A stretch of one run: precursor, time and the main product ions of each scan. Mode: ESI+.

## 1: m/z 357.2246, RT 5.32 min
355.268|1000;
337.243|635;
229.073|573;
227.112|506;
263.226|427;
163.082|404;
197.148|382;
181.127|359;
213.146|348;
163.099|343;
321.238|331;
347.218|331;
354.864|331;
195.142|326;
245.045|320;
303.270|320;
182.070|309;
269.176|309

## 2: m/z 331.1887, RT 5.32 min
331.184|1000;
149.062|292;
277.219|236;
295.226|224;
173.120|85;
93.070|81;
277.193|73;
259.190|68;
249.179|64;
195.139|63;
313.232|63;
247.036|61;
135.119|54;
211.148|54;
329.163|54;
199.137|53;
276.168|51;
175.138|51

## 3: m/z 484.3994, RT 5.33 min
484.393|1000;
183.102|233;
184.132|196;
482.280|181;
279.219|161;
369.171|155;
99.056|153;
189.094|150;
394.261|150;
263.167|148;
167.069|144;
202.149|141;
307.188|141;
185.106|139;
305.176|137;
317.214|137;
141.096|135;
179.076|128

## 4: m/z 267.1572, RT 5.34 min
267.155|1000;
123.076|131;
265.185|99;
249.099|89;
231.202|79;
125.131|73;
157.096|73;
167.143|73;
145.102|72;
127.053|70;
155.072|68;
203.176|62;
109.060|60;
229.081|60;
233.180|60;
251.200|60;
201.162|55;
188.157|53

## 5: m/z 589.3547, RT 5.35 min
337.106|1000;
553.330|937;
189.111|874;
241.150|874;
387.235|685;
571.340|584;
277.165|572;
572.346|572;
587.338|551;
335.211|542;
227.128|525;
139.113|517;
261.110|517;
429.249|504;
241.128|496;
415.216|483;
173.093|475;
337.075|466

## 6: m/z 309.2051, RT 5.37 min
291.194|1000;
293.208|507;
292.192|333;
307.158|329;
307.190|256;
193.122|189;
275.186|156;
177.092|135;
207.140|122;
278.161|122;
223.129|120;
179.100|117;
237.012|117;
273.170|105;
165.053|97;
178.092|92;
211.129|92;
307.233|91

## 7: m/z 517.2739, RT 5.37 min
517.277|1000;
515.269|524;
515.328|443;
319.196|352;
515.208|348;
497.318|341;
233.068|333;
275.170|333;
263.080|311;
341.152|308;
514.351|297;
258.110|286;
179.150|278;
165.098|275;
93.060|264;
209.133|253;
167.050|245;
184.061|231

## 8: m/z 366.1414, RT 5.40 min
237.108|1000;
195.093|372;
255.100|372;
364.285|333;
231.154|305;
291.193|277;
249.100|273;
321.211|255;
165.124|248;
245.057|248;
363.182|241;
135.122|227;
249.126|223;
163.077|220;
207.144|213;
211.084|213;
237.075|209;
364.180|209

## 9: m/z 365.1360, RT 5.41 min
365.141|1000;
237.104|94;
175.118|70;
272.216|63;
127.115|60;
363.235|58;
125.094|57;
218.142|56;
331.239|54;
155.087|49;
179.112|48;
230.980|47;
261.177|47;
309.268|47;
363.253|47;
244.102|44;
233.143|43;
347.231|42

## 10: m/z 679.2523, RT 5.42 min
337.104|1000;
365.133|982;
366.136|251;
338.105|248;
367.208|220;
365.193|143;
365.223|80;
363.216|65;
367.150|64;
677.448|58;
368.217|51;
677.334|47;
363.153|40;
366.209|38;
368.128|35;
352.200|35;
245.045|33;
364.200|33

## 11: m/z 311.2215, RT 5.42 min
293.210|1000;
291.189|992;
149.061|701;
275.198|498;
295.222|494;
173.108|434;
123.079|418;
173.097|418;
309.171|366;
147.100|331;
193.140|323;
249.192|303;
277.214|299;
107.050|291;
295.172|291;
119.084|283;
95.085|279;
107.093|271

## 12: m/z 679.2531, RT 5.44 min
365.135|1000;
337.103|573;
366.135|172;
351.210|103;
338.109|95;
365.233|79;
365.204|63;
363.208|46;
352.194|34;
367.194|33;
366.061|27;
677.407|27;
367.146|26;
366.227|24;
677.375|23;
285.101|21;
191.107|21;
349.200|21

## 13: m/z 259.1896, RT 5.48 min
259.186|1000;
189.109|935;
125.097|484;
107.087|273;
97.105|239;
171.100|175;
99.079|156;
190.112|153;
125.076|125;
143.099|91;
97.076|77;
81.065|68;
98.106|65;
105.064|64;
189.076|64;
101.065|63;
203.183|63;
111.082|62

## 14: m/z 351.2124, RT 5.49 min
351.209|1000;
349.205|835;
261.224|212;
221.117|179;
195.090|152;
309.158|118;
207.052|114;
205.122|112;
239.130|106;
145.101|97;
149.058|97;
347.116|87;
137.134|83;
263.114|83;
83.051|81;
111.066|81;
219.130|81;
263.122|81

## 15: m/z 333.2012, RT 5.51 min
333.201|1000;
149.064|287;
331.189|81;
150.065|52;
197.016|42;
265.049|39;
293.215|35;
135.122|34;
167.033|33;
257.157|33;
289.159|33;
123.077|32;
209.066|32;
314.258|32;
160.084|30;
95.077|29;
331.149|29;
175.116|29

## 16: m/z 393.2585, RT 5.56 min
393.258|1000;
391.205|158;
391.246|153;
127.073|134;
391.299|101;
305.133|94;
321.267|80;
230.098|73;
277.188|73;
193.156|71;
277.214|64;
99.045|62;
365.193|59;
375.243|59;
129.073|58;
133.079|58;
123.042|56;
139.078|56

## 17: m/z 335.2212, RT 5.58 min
335.217|1000;
333.201|330;
299.261|133;
209.117|130;
317.268|85;
297.243|70;
281.246|66;
165.125|65;
221.148|63;
149.062|59;
135.120|55;
119.088|53;
223.160|53;
169.935|51;
325.129|50;
263.237|48;
299.210|48;
261.101|47

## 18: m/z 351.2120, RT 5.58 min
261.218|1000;
349.233|831;
233.075|805;
349.196|688;
233.151|416;
156.141|351;
173.062|351;
335.241|346;
209.110|342;
219.126|338;
133.105|325;
303.238|325;
189.155|303;
123.008|294;
181.080|290;
125.012|281;
149.094|277;
195.090|277

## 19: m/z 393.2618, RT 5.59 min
393.260|1000;
391.250|535;
101.066|190;
371.203|186;
197.015|181;
171.103|172;
163.061|152;
301.215|147;
95.085|145;
359.250|141;
121.048|138;
373.247|138;
217.141|134;
375.138|134;
187.120|127;
373.197|127;
307.141|125;
377.309|125

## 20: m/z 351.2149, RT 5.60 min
351.210|1000;
349.201|345;
233.082|201;
199.166|164;
233.135|158;
223.088|138;
333.207|136;
123.007|90;
263.126|90;
109.104|89;
207.113|89;
107.084|88;
99.085|83;
243.190|81;
239.105|77;
133.089|74;
97.068|73;
95.005|71

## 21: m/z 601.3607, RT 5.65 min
227.128|1000;
291.198|971;
333.200|712;
337.231|598;
365.139|594;
583.347|579;
337.098|546;
415.242|502;
189.109|398;
545.312|362;
292.198|358;
171.086|347;
413.189|347;
143.107|336;
289.174|336;
585.288|325;
242.212|314;
324.161|314

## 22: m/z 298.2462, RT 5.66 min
279.232|1000;
261.219|189;
233.227|124;
279.183|95;
151.114|75;
234.216|70;
243.210|69;
281.243|69;
111.110|68;
280.222|63;
298.243|61;
121.106|57;
247.077|57;
247.228|57;
257.248|57;
262.089|57;
141.129|57;
141.090|56

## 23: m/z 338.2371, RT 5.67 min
338.236|1000;
303.231|197;
336.216|179;
183.104|127;
111.047|118;
217.035|109;
336.109|97;
189.161|95;
250.044|89;
209.112|88;
165.136|85;
181.081|85;
322.283|83;
209.093|80;
211.055|76;
149.081|75;
189.113|74;
273.052|74

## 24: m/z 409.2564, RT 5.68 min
269.138|1000;
407.278|771;
321.160|657;
407.233|619;
188.030|576;
293.197|555;
391.240|500;
255.099|496;
170.054|356;
392.250|352;
390.168|309;
391.169|309;
322.170|297;
385.175|292;
247.103|288;
293.132|284;
309.125|284;
355.177|284

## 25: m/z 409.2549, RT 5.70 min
409.261|1000;
269.127|340;
307.140|323;
130.122|309;
153.091|257;
167.068|254;
407.231|246;
321.163|238;
149.128|199;
161.128|196;
211.166|185;
249.147|185;
329.195|174;
97.024|168;
286.091|168;
373.200|166;
375.267|157;
392.257|157

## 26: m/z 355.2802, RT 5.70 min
353.220|1000;
355.279|808;
337.240|628;
245.226|580;
165.158|396;
313.176|375;
245.208|326;
221.202|318;
263.242|314;
155.148|278;
233.226|278;
335.119|278;
353.066|273;
113.089|269;
297.226|269;
299.245|265;
137.128|249;
331.283|241

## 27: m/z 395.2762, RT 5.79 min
395.273|1000;
393.250|188;
195.134|125;
99.078|108;
393.139|104;
305.136|103;
393.213|103;
249.143|101;
213.142|100;
349.210|98;
315.714|96;
377.196|92;
279.234|90;
340.302|90;
225.167|87;
268.146|80;
136.111|77;
295.224|77

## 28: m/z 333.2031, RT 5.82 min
333.201|1000;
331.185|693;
149.060|548;
290.161|124;
119.048|106;
133.085|102;
189.100|97;
245.114|95;
331.077|93;
95.078|85;
255.233|85;
105.035|81;
97.997|72;
155.113|72;
189.037|67;
235.098|65;
121.109|62;
126.029|62

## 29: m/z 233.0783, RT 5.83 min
233.077|1000;
109.099|31

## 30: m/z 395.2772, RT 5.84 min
393.274|1000;
343.148|536;
245.135|529;
279.199|478;
378.253|471;
223.124|450;
203.145|435;
237.110|435;
241.131|428;
313.209|428;
153.119|421;
277.204|406;
239.052|391;
249.110|391;
261.226|391;
360.247|391;
99.088|355;
301.132|355

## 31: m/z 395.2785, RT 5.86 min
395.275|1000;
393.242|599;
83.059|382;
223.147|382;
279.166|357;
284.124|333;
393.202|313;
377.248|293;
207.214|273;
193.161|265;
109.088|257;
279.231|257;
130.068|249;
325.164|249;
97.063|237;
165.129|237;
361.197|237;
217.111|233

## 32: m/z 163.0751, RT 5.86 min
105.034|1000

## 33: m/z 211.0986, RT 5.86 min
149.058|1000;
105.035|588;
117.095|185;
111.122|152;
139.042|147;
150.063|142;
203.022|122;
156.986|102;
203.081|95;
133.108|37

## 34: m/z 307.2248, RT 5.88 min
179.068|1000;
305.250|421;
291.187|332;
289.194|296;
143.080|271;
127.085|267;
231.060|263;
254.194|251;
211.097|239;
305.211|239;
86.059|235;
157.150|235;
150.963|231;
123.080|223;
290.143|219;
171.063|206;
135.075|202;
209.035|194

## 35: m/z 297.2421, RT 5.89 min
279.228|1000;
295.228|663;
277.218|462;
280.231|411;
189.108|393;
261.219|366;
121.094|326;
153.089|286;
93.072|237;
135.115|232;
141.114|230;
233.223|217;
180.150|212;
183.137|205;
137.128|201;
171.121|201;
170.105|192;
278.245|190

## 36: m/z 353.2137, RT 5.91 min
351.217|1000;
305.241|946;
351.251|592;
245.214|303;
169.024|300;
181.085|297;
279.226|289;
98.107|261;
183.139|252;
223.090|241;
95.070|235;
233.235|213;
223.039|198;
195.094|195;
320.227|184;
127.109|181;
225.155|181;
319.220|176

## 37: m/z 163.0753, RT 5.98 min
105.034|1000;
105.651|99;
82.561|61

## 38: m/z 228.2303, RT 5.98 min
228.232|1000;
209.129|129;
158.153|120;
159.111|77;
133.107|73;
137.138|67;
209.164|67;
99.043|65;
121.065|64;
123.084|63;
159.154|63;
211.202|56;
174.112|54;
169.993|52;
141.068|51;
168.090|41

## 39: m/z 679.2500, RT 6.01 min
365.133|1000;
337.103|436;
366.135|239;
367.272|187;
365.228|114;
335.217|110;
677.407|100;
363.216|89;
677.355|82;
676.382|78;
367.202|66;
351.218|62;
338.102|52;
366.083|49;
195.098|48;
364.210|48;
365.256|45;
281.135|39

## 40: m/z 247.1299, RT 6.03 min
247.132|1000;
161.115|108;
124.083|81

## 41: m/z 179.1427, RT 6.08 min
179.140|1000;
97.101|121;
107.086|115;
163.132|100;
161.139|61;
161.072|57;
161.103|41;
95.081|33

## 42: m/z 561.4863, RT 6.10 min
561.480|1000;
559.341|237;
293.221|131;
543.387|94;
559.472|84;
543.470|81;
267.159|75;
227.133|70;
365.134|70;
265.216|70;
525.381|63;
559.257|54;
229.155|53;
544.484|52;
249.148|52;
261.109|48;
279.230|47;
355.271|47

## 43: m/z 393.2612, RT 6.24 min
393.263|1000;
305.169|796;
375.246|243;
306.179|173;
376.236|135;
263.152|121;
239.125|115;
293.173|113;
335.157|111;
253.139|101;
253.104|94;
353.176|87;
391.240|87;
375.140|79;
391.214|70;
277.176|66;
235.118|64;
241.220|62

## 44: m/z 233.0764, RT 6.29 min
233.078|1000;
113.051|47;
225.038|45;
191.090|40;
177.164|36;
156.048|33;
151.149|27

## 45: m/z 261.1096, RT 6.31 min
261.109|1000;
189.148|81;
127.089|72;
95.086|60;
243.158|58;
121.103|55;
185.123|52;
165.167|49;
259.207|47;
175.147|47;
259.136|29;
163.114|27;
242.220|27;
229.068|26;
161.137|25;
246.034|22

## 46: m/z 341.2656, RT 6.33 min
341.265|1000;
163.075|242;
105.038|74;
164.074|33;
321.240|21;
322.247|21;
309.247|21;
107.091|19;
95.084|19;
215.107|19;
163.040|19;
297.263|18;
339.252|17;
165.134|17;
170.119|17;
245.137|17;
295.216|15;
186.188|14

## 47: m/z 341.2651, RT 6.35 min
341.266|1000;
163.072|145;
263.233|36;
175.145|30;
339.291|26;
105.029|25;
323.256|21;
321.229|20;
297.273|19;
121.107|19;
245.222|18;
155.112|17;
264.269|16;
339.250|16;
101.063|15;
96.005|14;
171.097|14;
289.863|14

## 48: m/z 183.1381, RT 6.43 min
183.134|1000;
95.089|101;
121.089|101;
178.961|77;
159.955|64;
122.101|54

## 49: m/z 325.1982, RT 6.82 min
325.194|1000;
323.256|72;
198.105|59;
133.102|55;
171.057|55;
323.183|52;
139.079|51;
99.082|47;
323.216|47;
193.117|46;
201.149|46;
307.263|46;
225.190|46;
139.115|44;
189.035|44;
189.096|42;
245.230|41;
178.144|41

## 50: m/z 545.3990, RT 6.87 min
545.396|1000;
487.295|35;
543.356|33;
337.102|25;
529.343|24;
543.288|23;
263.086|22;
487.352|20;
526.372|20;
543.418|20;
542.381|19;
305.139|16;
199.062|15;
509.299|15;
145.066|15;
263.046|15;
113.128|14;
235.215|14

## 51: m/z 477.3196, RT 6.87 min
477.319|1000;
247.126|774;
335.219|714;
283.165|343;
475.309|314;
248.138|222;
461.320|222;
317.211|188;
336.231|158;
317.169|154;
84.086|137;
183.098|137;
141.102|136;
475.247|134;
165.085|132;
89.058|128;
97.028|124;
132.097|121

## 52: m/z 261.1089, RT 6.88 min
261.106|1000;
179.177|139;
127.118|101;
244.125|91;
253.224|73;
245.224|69;
226.149|62;
244.211|62

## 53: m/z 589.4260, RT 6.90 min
589.422|1000;
409.345|62;
587.311|28;
277.195|27;
587.427|25;
379.244|24;
145.069|24;
163.112|23;
427.331|21;
93.074|21;
99.038|20;
121.110|20;
575.496|20;
124.041|20;
573.318|19;
321.237|19;
174.120|18;
229.114|18

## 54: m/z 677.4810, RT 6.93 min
677.479|1000;
365.135|214;
355.285|195;
337.099|144;
675.405|98;
195.096|83;
366.145|75;
251.125|45;
675.452|37;
365.078|35;
338.111|33;
356.264|27;
263.122|25;
250.116|24;
231.123|21;
311.216|21;
326.197|20;
361.249|20

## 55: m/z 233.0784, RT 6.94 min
233.078|1000;
215.122|57

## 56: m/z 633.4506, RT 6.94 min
633.452|1000;
311.256|136;
337.103|103;
631.429|99;
631.401|64;
347.251|58;
312.256|27;
631.340|23;
317.184|22;
630.403|21;
351.217|16;
320.223|14;
142.082|14;
501.272|13;
296.224|13;
173.132|13;
503.324|13;
631.266|13

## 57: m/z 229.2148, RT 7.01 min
229.213|1000;
83.082|111;
103.078|95;
117.093|94;
85.105|80;
210.162|59;
95.090|55;
85.094|48;
169.125|45;
149.136|41;
123.125|34;
211.096|26

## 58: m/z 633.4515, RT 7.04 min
633.454|1000;
337.103|192;
338.109|45;
631.452|32;
631.346|30;
335.212|29;
631.412|24;
317.210|20;
311.259|15;
307.184|13;
339.110|13;
293.209|12;
595.425|11;
189.118|11;
309.163|10;
631.304|10;
365.278|9;
207.102|9

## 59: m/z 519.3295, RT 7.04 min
239.087|1000;
519.330|145;
240.090|144;
517.377|69;
516.372|66;
239.039|56;
517.327|44;
303.220|22;
241.088|22;
233.084|21;
481.327|20

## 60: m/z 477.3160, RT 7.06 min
335.220|1000;
477.314|816;
247.129|540;
183.096|348;
475.315|197;
250.137|191;
249.151|184;
417.287|131;
333.197|126;
165.092|122;
267.125|114;
419.238|113;
317.181|107;
461.347|105;
249.114|100;
184.100|97;
221.212|91;
87.051|88

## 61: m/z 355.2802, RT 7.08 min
355.278|1000;
353.260|183;
195.098|111;
95.088|95;
82.006|56;
196.106|49;
166.090|48;
203.115|42;
339.244|38;
194.091|37;
163.078|36;
307.286|36;
280.139|35;
295.041|35;
336.312|35;
177.017|34;
217.119|34;
167.097|33

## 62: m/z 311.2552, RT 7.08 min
311.253|1000;
294.211|147;
115.041|123;
293.206|117;
293.109|107;
163.113|100;
277.271|99;
183.139|95;
182.124|91;
89.062|89;
95.089|84;
211.181|83;
295.182|83;
298.288|79;
123.107|76;
121.106|74;
171.113|71;
199.123|71

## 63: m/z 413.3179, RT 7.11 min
413.322|1000;
411.361|225;
411.304|86;
395.293|50;
379.321|42;
177.132|41;
411.275|33;
411.210|27;
393.344|25;
147.119|23;
161.118|23;
377.313|22;
126.095|21;
130.069|21;
159.115|21;
81.068|20;
119.081|20;
145.098|20

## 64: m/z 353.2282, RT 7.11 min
195.103|1000;
351.225|427;
351.264|384;
181.080|344;
263.236|316;
331.299|279;
91.034|229;
334.174|220;
121.092|217;
165.076|211;
279.204|204;
335.290|198;
336.294|195;
135.114|186;
231.096|186;
265.177|177;
329.158|177;
195.052|173

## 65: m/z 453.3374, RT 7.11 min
435.362|1000;
451.273|693;
453.332|658;
277.220|302;
451.319|290;
407.325|288;
451.190|288;
415.300|286;
279.214|267;
165.128|262;
451.357|234;
133.087|223;
435.265|204;
205.159|194;
433.334|194;
301.253|178;
297.160|176;
381.258|166

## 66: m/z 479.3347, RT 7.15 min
479.328|1000;
235.131|953;
167.066|497;
477.313|492;
221.116|483;
311.180|393;
183.098|378;
319.224|296;
325.188|251;
123.079|242;
477.254|217;
337.218|199;
249.140|192;
168.071|190;
236.138|189;
477.378|175;
247.124|174;
335.217|172

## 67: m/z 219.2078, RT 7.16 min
219.207|1000;
149.130|257;
163.150|169;
123.104|101;
135.109|55

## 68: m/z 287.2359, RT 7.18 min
287.239|1000;
163.113|110;
269.194|90;
107.018|80;
270.225|67;
173.130|66;
159.111|65;
109.106|64;
245.192|63;
245.242|61;
179.131|59;
187.141|56;
189.183|54;
269.147|45;
269.224|45;
268.162|43;
199.086|37;
271.198|37

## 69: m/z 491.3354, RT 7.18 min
211.093|1000;
488.370|481;
489.367|394;
489.297|257;
489.318|250;
488.338|186;
403.252|158;
471.325|147;
209.073|142;
228.158|140;
247.127|129;
344.252|115;
119.075|113;
224.068|112;
160.083|108;
263.127|108;
351.173|108;
209.049|106

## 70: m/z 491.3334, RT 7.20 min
491.329|1000;
211.095|559;
489.309|185;
488.371|183;
471.343|160;
489.341|136;
449.295|127;
317.212|110;
247.130|99;
212.095|86;
476.304|71;
478.280|71;
246.146|68;
489.165|64;
205.762|63;
349.223|61;
201.133|60;
163.104|59

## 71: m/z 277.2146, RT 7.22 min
163.108|1000;
113.095|779;
109.103|754;
108.081|701;
200.137|688;
163.142|675;
93.073|662;
237.186|611;
163.126|546;
259.180|546;
242.126|533;
137.093|494;
200.156|429;
107.081|377;
233.228|364;
217.198|286;
213.973|260;
161.127|208

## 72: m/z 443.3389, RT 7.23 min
423.359|1000;
299.203|659;
161.117|594;
427.318|565;
253.248|551;
291.214|536;
208.185|522;
425.325|500;
178.125|493;
179.064|478;
245.020|449;
283.090|442;
146.097|427;
303.243|427;
441.317|427;
99.109|420;
405.335|420;
91.053|413

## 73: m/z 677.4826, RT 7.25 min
677.474|1000;
365.133|932;
337.106|612;
366.135|205;
675.466|109;
675.395|103;
321.235|101;
338.115|94;
379.277|85;
313.115|61;
237.107|58;
277.192|54;
512.447|53;
161.135|49;
303.165|48;
261.100|48;
233.082|47;
293.205|47

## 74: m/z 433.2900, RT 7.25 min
433.285|1000;
431.323|221;
431.285|132;
395.365|127;
317.208|122;
377.204|116;
96.096|100;
187.129|100;
406.653|99;
409.290|99;
205.095|96;
95.079|89;
413.371|88;
195.086|86;
297.236|86;
305.254|86;
121.029|85;
121.103|83

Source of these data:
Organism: Homo sapiens
Mass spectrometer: maXis
Material: skin swab
Extract: 80% methanol
Method: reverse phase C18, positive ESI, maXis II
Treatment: decomposition of donor body outdoors
Clinical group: deceased
Data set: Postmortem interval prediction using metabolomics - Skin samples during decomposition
